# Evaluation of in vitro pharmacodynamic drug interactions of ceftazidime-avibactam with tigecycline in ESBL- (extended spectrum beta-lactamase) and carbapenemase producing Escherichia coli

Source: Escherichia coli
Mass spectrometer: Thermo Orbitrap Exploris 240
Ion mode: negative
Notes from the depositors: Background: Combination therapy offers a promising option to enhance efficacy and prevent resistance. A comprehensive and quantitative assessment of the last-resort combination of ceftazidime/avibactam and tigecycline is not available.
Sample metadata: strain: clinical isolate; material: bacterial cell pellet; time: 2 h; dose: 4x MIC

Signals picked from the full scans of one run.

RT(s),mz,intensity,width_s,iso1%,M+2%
901,156.991,3.5e5,8,-,-
902,83.025,3.9e5,3,-,-
903,61.018,2.0e6,13,-,-
903,116.929,5.4e5,9,-,-
903,133.014,4.0e5,4,-,-
906,83.025,4.0e5,6,-,-
907,146.966,6.9e5,11,-,-
907,133.014,3.9e5,5,-,-
908,156.991,3.6e5,8,-,-
908,61.018,1.9e6,3,-,-
910,179.038,1.6e5,6,-,-
911,83.025,4.0e5,3,-,-
915,61.018,2.0e6,12,-,-
916,73.030,4.9e5,90,-,-
917,116.929,5.3e5,9,-,-
917,83.025,4.6e5,7,-,-
917,133.014,4.1e5,9,-,-
918,179.038,1.8e5,14,-,-
919,146.966,6.5e5,12,-,-
920,119.017,2.3e5,39,-,-
921,83.025,5.0e5,4,-,-
921,136.863,4.4e4,14,-,-
924,83.025,4.5e5,6,-,-
925,61.018,2.0e6,2,-,-
925,155.002,7.6e5,16,-,-
925,146.966,5.2e5,3,-,-
925,136.863,4.5e4,7,-,-
926,60.017,2.3e6,4,-,-
926,159.894,9.3e4,4,-,-
926,61.018,1.9e6,5,-,-
927,65.015,2.0e5,42,-,-
927,106.041,1.6e5,2,-,-
928,160.893,1.2e5,15,-,-
928,240.871,2.6e5,14,-,-
928,162.894,1.9e5,13,-,-
928,238.870,1.9e5,14,-,-
929,61.018,1.9e6,8,-,-
929,146.966,4.8e5,7,-,-
929,237.871,1.6e5,15,-,-
929,236.871,1.0e5,14,-,-
929,242.873,9.7e4,15,-,-
929,161.894,8.0e4,12,-,-
930,234.872,1.5e5,14,-,-
930,159.894,1.1e5,8,-,-
930,239.872,1.0e5,15,-,-
930,164.896,7.6e4,14,-,-
930,158.893,6.4e4,17,-,-
931,156.895,9.4e4,15,-,-
933,156.991,3.8e5,10,-,-
935,146.966,4.8e5,6,-,-
935,83.025,4.6e5,6,-,-
935,61.018,2.0e6,6,-,-
936,238.892,5.4e4,38,-,-
937,91.030,8.6e4,72,-,-
938,61.021,5.2e4,3,-,-
938,141.017,1.5e6,6,-,-
938,60.020,5.3e4,6,-,-
940,156.991,3.6e5,6,-,-
941,146.966,4.8e5,10,-,-
941,159.894,5.5e4,7,-,-
943,179.038,1.6e5,8,-,-
945,60.017,2.3e6,2,-,-
945,133.014,4.6e5,21,-,-
949,61.018,2.0e6,10,-,-
950,116.929,4.9e5,11,-,-
951,133.014,5.0e5,4,-,-
953,73.030,4.4e5,24,-,-
954,133.014,5.4e5,3,-,-
954,320.048,5.3e4,142,-,-
955,141.017,1.6e6,19,-,-
955,146.966,4.7e5,14,-,-
959,116.973,8.3e4,248,-,-
960,65.015,1.6e5,9,-,-
960,61.018,1.9e6,2,-,-
960,141.017,1.5e6,6,-,-
960,156.991,3.8e5,27,-,-
962,176.843,5.7e4,36,-,-
963,179.038,1.7e5,24,-,-
963,215.033,5.2e4,124,-,-
963,133.014,5.7e5,9,-,-
963,178.843,5.6e4,24,-,-
963,72.993,4.6e4,206,-,-
964,165.019,3.7e5,268,-,-
965,61.018,1.9e6,7,-,-
966,146.966,3.4e5,8,-,-
967,61.982,4.5e4,11,-,-
968,60.017,2.3e6,2,2,-
969,155.002,8.2e5,33,-,-
970,133.014,6.4e5,7,-,-
970,83.025,5.0e5,19,-,-
970,61.018,1.9e6,3,-,-
970,121.030,1.3e5,524,-,-
972,252.979,1.7e5,165,-,-
973,179.038,1.5e5,4,-,-
973,60.017,2.2e6,3,-,-
976,328.959,1.0e5,147,-,-
978,155.002,8.8e5,13,-,-
978,133.014,7.0e5,6,-,-
978,210.932,3.7e5,179,-,-
978,268.901,6.3e4,155,-,-
978,251.981,4.5e4,147,-,-
979,156.991,3.0e5,12,-,-
980,133.014,6.8e5,11,-,-
980,61.018,2.0e6,11,-,-
980,96.970,1.4e5,102,-,-
981,250.982,4.2e5,216,-,-
983,83.025,5.2e5,11,-,-
985,73.030,4.5e5,12,-,-
985,133.014,6.9e5,4,-,-
986,65.015,2.4e5,26,-,-
986,106.041,2.4e5,3,-,-
986,91.030,9.7e4,33,-,-
986,274.880,6.3e4,73,-,-
987,155.002,8.4e5,4,-,-
987,364.890,7.6e4,128,27,-
987,191.020,1.6e5,63,-,-
988,205.035,8.2e4,64,-,-
988,293.029,5.3e4,145,-,-
988,61.020,4.9e4,3,-,-
990,61.018,1.9e6,8,-,-
990,208.935,9.6e5,186,-,-
990,194.909,5.5e4,3,-,-
990,355.978,1.0e5,240,-,-
990,222.968,5.0e4,127,-,-
992,286.912,4.7e5,155,-,-
992,155.002,8.8e5,6,-,-
992,173.958,7.6e4,65,-,-
993,61.018,1.9e6,4,-,-
993,133.014,6.7e5,25,-,-
994,330.956,4.9e4,137,-,-
995,83.025,5.0e5,9,-,-
995,106.041,2.3e5,2,-,-
995,119.017,2.2e5,78,-,-
995,209.934,9.3e4,166,-,-
995,93.009,4.6e4,262,-,-
997,60.017,2.4e6,5,-,-
997,61.018,1.9e6,4,-,-
997,60.017,2.3e6,3,-,-
998,157.087,4.5e4,356,-,-
999,179.038,1.8e5,27,-,-
1000,61.018,2.0e6,6,-,-
1000,65.015,2.8e5,8,-,-
1001,171.068,4.8e4,4,-,-
1002,116.929,7.5e5,38,-,-
1002,156.991,3.0e5,14,-,-
1003,155.002,9.2e5,11,-,-
1003,196.905,5.0e4,43,-,-
1007,155.002,9.2e5,3,-,-
1007,65.015,2.4e5,12,-,-
1008,273.883,1.5e5,79,-,-
1008,350.861,1.3e5,74,-,-
1009,75.009,8.9e4,206,-,-
1009,60.017,2.4e6,2,-,-
1010,314.931,1.5e5,149,-,-
1011,83.025,5.0e5,8,-,-
1012,61.018,2.0e6,6,-,-
1012,155.002,9.1e5,6,-,-
1012,179.038,1.8e5,11,-,-
1012,68.014,1.5e5,177,-,-
1012,391.909,8.8e4,126,-,-
1014,141.017,1.2e6,43,-,-
1015,116.929,8.3e5,6,-,-
1015,61.989,4.7e4,11,-,-
1015,83.025,4.5e5,3,-,-
1017,61.018,1.8e6,4,-,-
1019,116.929,6.7e5,4,-,-
1019,233.924,5.7e4,118,16,-
1020,61.021,5.5e4,8,-,-
1022,61.018,1.9e6,3,-,-
1022,116.929,7.1e5,23,-,-
1022,83.025,5.1e5,9,-,-
1022,247.990,5.9e4,162,-,-
1023,238.892,4.5e4,11,-,-
1024,288.909,2.0e5,148,-,-
1024,220.971,1.2e5,137,-,-
1025,61.018,1.9e6,9,-,-
1025,194.909,6.2e4,3,-,-
1026,155.002,9.1e5,8,-,-
1027,315.928,5.1e4,129,-,-
1029,172.958,9.7e5,121,-,-
1029,173.958,9.3e4,35,-,-
1030,65.015,2.5e5,22,-,-
1031,313.931,4.0e5,180,-,-
1031,156.991,2.8e5,11,-,-
1031,119.017,2.2e5,30,-,-
1032,310.902,6.5e4,114,-,-
1033,106.041,2.3e5,9,-,-
1034,83.025,5.7e5,10,-,-
1035,61.018,1.9e6,3,-,-
1035,68.014,1.5e5,43,-,-
1035,287.912,7.7e4,140,-,-
1037,61.018,1.9e6,6,-,-
1037,232.925,3.3e5,152,-,-
1038,73.030,4.7e5,55,-,-
1038,173.958,9.4e4,23,-,-
1039,156.991,2.9e5,6,-,-
1040,83.025,5.0e5,4,-,-
1040,89.024,4.6e5,90,-,-
1040,133.014,3.9e5,6,-,-
1040,171.068,4.6e4,17,-,-
1042,65.015,2.5e5,9,-,-
1043,61.018,1.8e6,3,-,-
1044,87.009,5.8e4,317,-,-
1045,61.018,2.0e6,5,-,-
1045,60.017,2.4e6,3,2,-
1045,116.929,5.3e5,8,-,-
1045,166.984,2.4e5,173,-,-
1045,179.038,1.8e5,15,-,-
1046,133.014,3.9e5,8,-,-
1047,174.955,6.4e4,130,-,-
1048,60.017,2.3e6,3,-,-
1048,61.018,1.9e6,4,-,-
1049,83.025,4.2e5,4,-,-
1049,156.991,2.9e5,8,-,-
1049,154.948,1.9e5,159,-,-
1050,65.015,2.2e5,4,6,-
1051,61.021,5.7e4,9,-,-
1051,292.892,4.7e4,112,-,-
1052,116.929,4.7e5,4,-,-
1052,202.029,6.4e4,59,-,-
1052,187.010,6.0e4,51,-,-
1053,61.018,1.9e6,4,-,-
1054,202.026,1.0e5,53,-,-
1054,61.018,1.9e6,3,-,-
1054,203.023,1.2e5,55,-,-
1055,83.025,5.0e5,3,-,-
1055,65.015,2.0e5,3,-,-
1056,172.958,9.5e5,17,-,-
1056,60.020,5.0e4,6,-,-
1057,61.018,1.9e6,3,-,-
1058,65.015,2.5e5,14,-,-
1059,173.958,1.0e5,30,-,-
1060,227.005,6.8e4,121,-,-
1061,141.017,1.2e6,30,-,-
1061,116.929,5.1e5,10,-,-
1061,256.961,7.4e4,133,-,-
1062,283.028,5.4e4,50,-,-
1062,68.014,1.2e5,9,-,-
1062,127.001,9.4e4,38,-,-
1064,83.025,5.0e5,8,-,-
1064,155.002,9.3e5,43,-,-
1064,146.966,1.8e5,31,-,-
1067,61.018,1.8e6,5,-,-
1067,83.025,4.8e5,3,-,-
1068,232.979,6.1e4,125,-,-
1069,61.018,2.0e6,3,-,-
1070,65.015,2.3e5,4,-,-
1074,83.025,6.8e5,7,-,-
1074,60.020,4.8e4,8,-,-
1074,106.041,5.0e5,4,-,-
1074,90.010,5.0e4,12,-,-
1074,145.052,4.6e4,4,-,-
1076,116.929,5.7e5,11,-,-
1076,156.991,2.5e5,5,-,-
1076,61.018,2.0e6,6,-,-
1076,73.030,4.9e5,18,-,-
1077,83.025,5.7e5,3,-,-
1078,146.966,2.6e5,13,-,-
1080,61.018,2.0e6,4,-,-
1081,61.018,1.9e6,3,-,-
1081,83.025,5.5e5,4,-,-
1082,60.020,4.5e4,9,-,-
1083,167.837,1.6e5,8,-,-
1083,155.002,9.4e5,4,-,-
1083,65.015,3.5e5,16,-,-
1083,171.832,6.8e4,8,-,-
1083,61.995,4.6e4,7,-,-
1084,146.966,2.9e5,10,-,-
1086,235.954,2.6e5,198,-,-
1087,136.863,5.6e4,25,-,-
1087,60.020,4.9e4,4,-,-
1088,116.929,6.6e5,11,-,-
1090,61.018,2.0e6,12,-,-
1090,167.837,3.1e5,8,-,-
1091,106.041,5.9e5,5,6,-
1091,65.015,3.7e5,6,-,-
1091,61.021,6.9e4,3,-,-
1092,155.002,9.7e5,10,-,-
1093,73.030,5.4e5,11,-,-
1093,107.036,6.0e4,3,-,-
1094,169.834,3.5e5,11,-,-
1096,155.002,9.8e5,3,-,-
1096,61.018,2.0e6,4,-,-
1097,141.017,7.5e5,8,-,-
1098,134.895,2.9e5,4,-,-
1098,116.929,7.9e5,11,-,-
1098,171.832,1.6e5,15,-,-
1100,61.018,2.1e6,6,-,-
1100,145.052,6.1e4,7,-,-
1102,167.837,4.6e5,13,-,-
1102,272.883,7.2e5,153,-,-
1102,73.030,5.9e5,8,-,-
1104,61.018,2.1e6,5,-,-
1104,116.929,8.7e5,6,-,-
1105,106.041,7.5e5,9,-,-
1105,237.953,1.2e5,34,-,-
1105,284.920,7.9e4,31,-,-
1105,186.079,5.9e4,3,-,-
1105,163.063,5.0e4,3,-,-
1105,155.002,9.7e5,11,-,-
1105,65.015,5.9e5,18,-,-
1106,60.018,9.0e4,5,-,-
1107,194.900,6.4e4,19,-,-
1107,194.912,5.9e4,9,-,-
1108,107.045,6.3e4,8,-,-
1108,61.018,2.2e6,3,-,-
1108,195.906,1.4e6,34,-,-
1108,192.912,4.9e5,34,-,-
1109,155.002,9.5e5,4,-,-
1109,196.905,1.2e5,30,-,-
1109,176.895,7.7e4,41,-,-
1110,83.025,5.5e5,3,-,-
1111,136.863,5.1e4,5,-,-
1112,61.018,2.0e6,6,-,-
1112,83.025,4.8e5,3,-,-
1112,191.020,8.0e4,25,-,-
1113,196.910,1.4e5,30,-,-
1113,177.903,4.6e4,30,-,-
1113,155.002,9.8e5,6,-,-
1114,196.903,2.0e5,35,-,-
1114,194.912,6.8e4,11,-,-
1115,73.030,6.4e5,16,-,-
1115,65.015,3.8e5,2,-,-
1116,83.025,8.3e5,5,3,-
1116,147.068,5.4e4,4,-,-
1117,171.832,1.7e5,20,-,-
1117,122.036,6.6e4,4,-,-
1117,136.863,4.6e4,5,-,-
1117,65.015,9.4e5,4,-,-
1117,107.036,2.5e5,4,-,-
1117,145.052,2.4e5,4,-,-
1117,171.068,2.4e5,3,-,-
1117,157.052,1.9e5,3,-,-
1117,132.057,1.7e5,4,-,-
1117,92.025,1.5e5,5,-,-
1117,130.041,1.5e5,4,-,-
1117,163.063,1.3e5,3,-,-
1117,159.068,1.3e5,3,-,-
1117,186.079,1.2e5,3,-,-
1117,120.057,1.2e5,4,-,-
1117,136.052,1.2e5,4,-,-
1117,148.052,1.2e5,4,-,-
1117,131.036,1.0e5,5,-,-
1117,118.041,1.0e5,4,-,-
1117,198.079,9.4e4,3,-,-
1117,123.056,9.3e4,5,-,-
1117,65.999,9.2e4,6,-,-
1117,175.063,8.8e4,3,-,-
1117,133.052,8.7e4,4,-,-
1117,82.030,8.5e4,5,-,-
1117,105.046,8.4e4,4,-,-
1117,66.010,8.2e4,3,-,-
1117,189.078,7.9e4,4,-,-
1117,110.036,7.9e4,4,-,-
1117,134.036,7.8e4,4,-,-
1117,173.083,7.7e4,6,-,-
1117,144.057,7.5e4,3,-,-
1117,121.052,7.4e4,3,-,-
1117,150.067,7.3e4,4,-,-
1117,90.010,7.3e4,4,-,-
1117,210.079,7.2e4,3,-,-
1117,172.063,7.0e4,3,-,-
1117,162.067,6.8e4,5,-,-
1117,177.078,6.4e4,3,-,-
1117,116.026,6.3e4,3,-,-
1117,107.025,5.9e4,5,-,-
1117,184.063,5.2e4,4,-,-
1117,216.089,5.2e4,4,-,-
1117,187.063,5.1e4,3,-,-
1117,212.094,4.9e4,3,-,-
1117,190.074,4.8e4,3,-,-
1117,161.083,4.8e4,4,-,-
1118,61.018,2.0e6,5,-,-
1119,155.002,9.5e5,3,-,-
1119,167.837,4.3e5,21,-,-
1119,136.863,5.2e4,5,-,-
1120,61.018,2.1e6,2,-,-
1120,141.017,5.8e5,14,-,-
1120,86.000,1.3e5,75,-,-
1120,194.900,5.6e4,23,-,-
1121,65.015,5.1e5,3,-,-
1122,194.901,7.3e4,12,-,-
1122,171.068,2.0e5,4,-,-
1122,186.079,1.0e5,4,-,-
1122,175.063,9.4e4,4,-,-
1122,159.068,9.3e4,4,-,-
1122,189.078,8.3e4,4,-,-
1122,198.079,7.6e4,4,-,-
1122,187.063,7.2e4,3,-,-
1122,173.083,6.8e4,2,-,-
1122,172.063,6.0e4,4,-,-
1123,194.912,5.7e4,12,-,-
1124,65.015,5.7e5,3,-,-
1125,155.002,9.9e5,6,-,-
1125,169.834,4.3e5,51,-,-
1126,61.018,2.1e6,4,-,-
1126,134.895,5.0e5,35,-,-
1126,60.020,5.6e4,5,-,-
1128,141.017,5.3e5,10,-,-
1128,65.015,4.0e5,5,-,-
